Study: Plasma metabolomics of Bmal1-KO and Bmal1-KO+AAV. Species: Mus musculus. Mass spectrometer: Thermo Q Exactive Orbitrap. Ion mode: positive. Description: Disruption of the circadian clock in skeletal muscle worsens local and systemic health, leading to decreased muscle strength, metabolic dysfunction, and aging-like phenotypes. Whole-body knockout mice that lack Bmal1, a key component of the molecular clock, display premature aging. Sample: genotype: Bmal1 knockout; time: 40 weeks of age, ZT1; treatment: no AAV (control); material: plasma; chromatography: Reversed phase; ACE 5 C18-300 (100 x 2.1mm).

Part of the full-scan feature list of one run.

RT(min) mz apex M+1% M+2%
6.35 165.091 1.2e5 - -
6.36 118.065 2.6e5 - -
6.36 153.091 2.0e5 - -
6.36 91.054 8.0e5 - -
6.36 121.078 4.9e5 - -
6.36 125.097 4.7e5 - -
6.36 104.062 3.7e5 - -
6.36 148.076 3.5e5 - -
6.36 79.054 3.4e5 - -
6.36 584.170 1.9e5 - -
6.36 173.102 1.9e5 - -
6.36 397.110 1.7e5 - -
6.36 194.088 8.3e5 - -
6.36 155.080 4.9e5 - -
6.36 331.163 2.5e5 - -
6.36 77.039 8.0e5 - -
6.37 132.052 3.6e5 - -
6.37 109.074 3.1e5 - -
6.37 74.024 2.0e5 - -
6.37 91.028 1.0e5 - -
6.37 83.061 8.8e5 - -
6.37 104.058 3.2e5 - -
6.37 250.038 2.2e5 - -
6.37 119.073 1.5e5 - -
6.37 78.046 1.5e5 - -
6.37 174.148 5.2e5 - -
6.37 70.013 2.8e5 - -
6.37 174.110 2.0e5 - -
6.37 81.521 1.9e5 - -
6.37 158.027 1.5e5 - -
6.38 190.085 2.1e5 - -
6.38 159.065 1.4e5 - -
6.38 190.143 1.3e5 - -
6.38 163.112 1.5e5 - -
6.38 81.521 2.2e5 - -
6.38 162.998 2.1e5 - -
6.38 235.169 1.3e5 - -
6.39 293.073 2.9e5 - -
6.39 154.967 1.3e5 - -
6.39 143.959 8.8e4 - -
6.39 102.013 1.0e5 - -
6.40 158.003 5.9e5 - -
6.40 79.018 5.4e5 - -
6.40 271.091 1.5e5 - -
6.40 130.008 3.4e5 - -
6.41 130.966 7.2e5 - -
6.41 341.062 3.2e5 13 9
6.41 113.964 2.7e5 - -
6.41 200.549 9.4e4 - -
6.41 141.054 5.7e5 10 -
6.41 320.133 1.4e5 14 -
6.41 134.060 9.5e4 - -
6.42 109.028 1.2e5 - -
6.42 267.085 1.2e5 - -
6.42 176.070 9.8e4 - -
6.42 238.070 1.4e5 - -
6.43 171.112 1.2e5 - -
6.43 144.101 9.3e4 - -
6.43 186.980 8.5e4 - -
6.43 82.538 7.3e5 - -
6.43 84.081 3.8e5 6 -
6.43 125.023 1.0e5 15 -
6.44 108.081 6.8e5 8 -
6.44 169.097 3.5e5 8 -
6.44 342.117 1.3e5 19 -
6.45 359.144 8.6e4 - -
6.45 83.038 9.9e4 - -
6.46 212.091 3.3e5 11 -
6.46 310.127 1.7e5 20 -
6.50 168.100 1.0e5 - -
6.50 128.107 5.9e5 7 -
6.50 146.117 2.4e5 7 -
6.51 222.079 1.5e5 9 -
6.51 178.089 3.7e5 7 6
6.51 113.035 1.1e5 - -
6.53 238.070 1.1e5 15 -
6.53 176.070 8.8e4 - -
6.54 88.024 4.7e5 - -
6.59 202.143 1.6e5 10 -
6.59 192.065 5.7e5 10 -
6.59 136.076 1.1e5 - -
6.61 123.080 2.9e5 - -
6.61 100.076 1.6e5 - -
6.61 160.096 4.2e5 4 -
6.61 231.133 2.4e5 9 -
6.61 182.078 1.1e5 - -
6.64 285.082 1.4e5 10 -
6.64 153.040 1.3e5 - -
6.64 140.107 4.1e5 - -
6.65 313.139 1.3e5 14 -
6.66 238.633 2.2e5 25 -
6.66 158.081 1.4e5 - -
6.67 141.055 8.6e4 - -
6.67 325.088 1.7e5 17 -
6.68 194.117 6.2e5 - -
6.69 144.102 1.3e5 - -
6.70 303.070 1.8e5 13 -
6.71 185.115 1.8e5 15 -
6.71 311.073 1.2e5 13 -
6.71 182.052 9.9e4 - -
6.72 265.079 8.8e5 10 -
6.72 117.055 3.9e5 5 -
6.72 243.097 2.7e5 13 -
6.72 170.544 2.1e5 14 -
6.72 99.044 1.7e5 - -
6.73 159.054 2.0e5 13 -
6.73 257.062 1.4e5 - -
6.73 284.146 1.3e5 - -
6.73 202.107 1.1e5 - -
6.73 166.122 9.4e4 - -
6.73 262.164 6.5e5 14 -
6.73 150.049 1.0e5 - -
6.73 147.546 8.8e4 - -
6.73 170.562 8.7e4 - -
6.74 217.105 8.8e5 8 -
6.74 195.122 6.4e5 9 -
6.74 240.180 4.5e5 10 -
6.74 257.146 1.3e5 - -
6.74 196.042 8.7e4 - -
6.74 145.086 9.0e4 - -
6.75 302.170 2.1e5 16 -
6.75 365.154 1.5e5 16 -
6.76 294.115 1.4e5 17 -
6.76 221.091 2.6e5 13 -
6.76 224.110 2.1e5 14 -
6.76 240.120 1.3e5 - -
6.77 291.097 1.8e5 16 -
6.77 219.098 9.9e4 - -
6.78 137.046 1.3e5 - -
6.78 437.174 1.3e5 20 -
6.79 320.095 2.5e5 13 -
6.79 298.114 2.3e5 13 -
6.79 336.069 1.2e5 11 -
6.79 168.065 1.2e5 - -
6.80 340.102 9.3e4 18 -
6.80 250.093 8.6e4 - -
6.81 170.063 3.5e5 11 5
6.81 192.045 2.3e5 8 6
6.83 305.085 1.6e5 13 -
6.83 367.149 1.3e5 19 -
6.83 171.112 1.3e5 10 -
6.83 151.061 1.3e5 - -
6.83 144.102 1.2e5 9 -
6.83 283.103 9.0e4 - -
6.83 202.143 3.9e5 10 -
6.84 227.102 2.9e5 12 -
6.85 122.547 4.6e5 - -
6.85 146.117 4.4e5 8 -
6.85 95.044 1.2e5 - -
6.85 102.536 1.0e5 - -
6.85 94.546 9.0e4 - -
6.85 124.087 1.0e5 - -
6.86 247.166 2.8e5 14 -
6.86 161.564 1.6e5 18 -
6.87 240.101 4.8e5 18 -
6.92 237.086 2.3e5 - -
6.92 238.092 2.0e5 - -
6.93 120.081 3.8e5 - -
6.93 104.107 3.3e5 - -
6.93 154.061 2.5e5 - -
6.93 286.102 2.2e5 13 -
6.93 172.106 1.1e5 - -
6.94 171.065 2.1e5 10 -
6.94 355.099 1.4e5 17 -
6.95 157.083 2.7e5 7 -
6.95 135.101 2.0e5 6 -
6.96 177.102 7.4e5 11 -
6.97 122.547 9.2e4 - -
6.98 210.112 1.4e5 11 -
7.00 224.110 1.8e5 14 -
7.00 221.091 2.3e5 13 -
7.02 195.076 1.5e5 11 -
7.02 120.044 1.1e5 - -
7.03 122.547 1.0e5 - -
7.03 216.066 1.5e5 - -
7.03 194.084 1.2e5 - -
7.05 187.144 1.9e5 9 -
7.07 229.154 1.3e5 13 -
7.08 282.882 1.0e5 - -
7.09 185.128 2.0e5 12 7
7.09 319.166 1.0e5 48 -
7.09 129.053 9.6e4 - -
7.10 143.106 2.4e5 - -
7.10 183.099 2.1e5 9 -
7.12 359.191 1.9e5 18 -
7.13 130.065 3.5e5 - -
7.13 379.170 1.1e5 19 -
7.14 178.122 3.9e5 - -
7.14 195.112 2.9e5 10 -
7.17 158.081 1.6e5 8 -
7.18 171.112 2.0e5 9 -
7.18 76.040 1.7e5 - -
7.19 182.078 2.8e5 - -
7.19 85.065 9.5e4 - -
7.22 122.547 3.6e5 - -
7.22 111.044 1.2e5 - -
7.22 129.053 9.1e4 - -
7.22 239.148 7.9e5 11 2
7.22 284.206 4.7e5 13 -
7.22 256.175 2.4e5 11 -
